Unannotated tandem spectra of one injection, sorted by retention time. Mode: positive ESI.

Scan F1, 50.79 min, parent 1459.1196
98.984 (5); 125.000 (13); 184.073 (100); 185.077 (11)

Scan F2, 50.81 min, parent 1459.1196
703.715 (45); 704.732 (51); 705.794 (28); 756.696 (37); 757.748 (80); 758.739 (69); 771.728 (8); 939.806 (39); 940.804 (82); 941.801 (100)

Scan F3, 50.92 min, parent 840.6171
184.057 (5); 459.372 (36); 653.736 (13); 654.759 (17); 655.721 (100); 781.504 (4); 782.752 (7)

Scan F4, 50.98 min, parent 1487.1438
703.713 (35); 704.734 (49); 705.722 (22); 782.737 (52); 783.744 (91); 784.723 (55); 797.742 (8); 965.822 (44); 966.831 (100); 967.774 (75)

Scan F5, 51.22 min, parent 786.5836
164.008 (3); 184.073 (100); 185.077 (22); 186.077 (19); 187.081 (3); 645.485 (9)

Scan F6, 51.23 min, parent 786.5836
183.997 (100); 184.979 (30); 185.981 (21); 645.577 (26); 743.559 (24)

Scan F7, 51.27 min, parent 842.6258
184.012 (40); 546.457 (31); 572.488 (100); 623.589 (43); 655.766 (19); 657.701 (55); 755.647 (38); 783.740 (21); 784.742 (41); 810.731 (35)

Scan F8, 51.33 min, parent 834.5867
184.035 (100); 185.024 (22); 186.059 (6); 207.989 (7); 627.648 (9); 649.699 (46); 736.727 (5); 747.680 (19); 775.772 (4); 816.799 (5)

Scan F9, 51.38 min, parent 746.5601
184.018 (100); 184.997 (25); 185.985 (7); 362.354 (4); 621.641 (12); 622.632 (34)

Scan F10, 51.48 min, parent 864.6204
125.000 (4); 184.073 (100); 266.064 (5); 443.257 (4); 502.329 (39); 584.317 (6); 599.503 (4); 679.564 (5); 745.462 (3); 804.539 (10)

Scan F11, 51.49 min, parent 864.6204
184.046 (10); 502.466 (59); 568.519 (6); 584.586 (22); 599.748 (6); 653.837 (6); 679.752 (100); 804.723 (46); 805.671 (13); 806.765 (26)

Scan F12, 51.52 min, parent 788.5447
184.058 (23); 603.710 (100); 647.679 (15)

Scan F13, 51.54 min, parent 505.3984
184.163 (11); 193.141 (6); 277.327 (8); 311.372 (8); 445.533 (20); 463.655 (7); 469.544 (12); 487.471 (100); 495.936 (9); 497.092 (8)

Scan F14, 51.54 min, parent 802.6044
146.982 (9); 184.073 (100); 185.077 (4); 502.328 (3); 597.485 (4); 619.468 (31); 743.461 (10)

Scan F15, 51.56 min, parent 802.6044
184.031 (20); 603.683 (11); 617.704 (26); 619.632 (19); 661.862 (5); 743.630 (100); 744.725 (98); 784.699 (10)

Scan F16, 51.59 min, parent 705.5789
184.073 (100); 185.077 (28); 186.077 (11)

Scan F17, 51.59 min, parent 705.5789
184.070 (100); 185.063 (31); 186.054 (14); 687.729 (16)

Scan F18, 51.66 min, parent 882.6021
184.060 (21); 583.747 (16); 626.480 (16); 627.729 (21); 765.817 (40); 795.702 (69); 796.714 (23); 822.800 (100); 823.857 (16); 864.816 (28)

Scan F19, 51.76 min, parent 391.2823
113.033 (20); 148.967 (100); 167.043 (29); 261.202 (10); 279.151 (99); 373.346 (3)

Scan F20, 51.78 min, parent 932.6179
323.358 (13); 611.804 (11); 690.766 (4); 815.652 (4); 872.717 (3); 873.950 (8); 874.712 (100); 878.873 (3); 914.694 (10); 915.824 (4)

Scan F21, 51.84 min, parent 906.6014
297.241 (13); 308.211 (11); 502.480 (48); 503.369 (17); 626.514 (43); 845.683 (12); 846.672 (100); 847.574 (32); 848.814 (31); 888.986 (11)

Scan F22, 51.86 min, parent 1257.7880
707.891 (6); 758.790 (6); 770.783 (6); 873.805 (15); 874.788 (9); 933.985 (9); 966.982 (100); 1054.776 (7); 1095.031 (7); 1239.995 (17)

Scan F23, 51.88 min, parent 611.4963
307.282 (52); 355.091 (33); 356.065 (27); 357.177 (14); 537.626 (9); 551.434 (12); 553.541 (10); 576.619 (11); 593.582 (100); 594.766 (16)

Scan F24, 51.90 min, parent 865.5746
184.011 (7); 502.453 (6); 568.406 (100); 570.413 (7); 586.454 (5); 624.385 (4); 680.765 (8); 681.688 (43); 806.614 (17); 834.791 (20)

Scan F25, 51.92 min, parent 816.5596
184.060 (9); 520.471 (6); 629.729 (11); 630.732 (16); 631.736 (100); 718.680 (5); 757.638 (9); 784.753 (3)

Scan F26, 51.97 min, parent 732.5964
125.000 (4); 184.073 (100); 185.077 (23); 186.077 (16)

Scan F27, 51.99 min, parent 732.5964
184.017 (100); 185.011 (36); 185.996 (24); 714.715 (15)

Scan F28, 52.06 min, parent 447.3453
85.047 (24); 99.052 (19); 141.058 (79); 148.963 (7); 288.065 (3); 289.113 (100); 307.179 (40); 431.113 (4)

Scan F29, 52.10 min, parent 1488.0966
706.655 (83); 707.662 (60); 720.668 (12); 721.659 (11); 782.704 (100); 783.700 (92); 796.768 (12); 797.777 (11); 943.880 (7); 1430.203 (7)

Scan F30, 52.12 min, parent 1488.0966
706.703 (72); 720.726 (11); 744.660 (3); 758.753 (3); 782.708 (100); 796.750 (13); 889.893 (4); 941.825 (3); 965.795 (6); 1429.324 (5)

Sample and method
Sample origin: Papio anubis
Acquired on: LTQ Orbitrap Velos (Thermo Scientific)
Material: fetal cardiac tissue
Study: MetaboLights MTBLS426 - GNPS Sexual dimorphism in the fetal cardiac response to maternal nutrient restriction.
Tags: Papio anubis
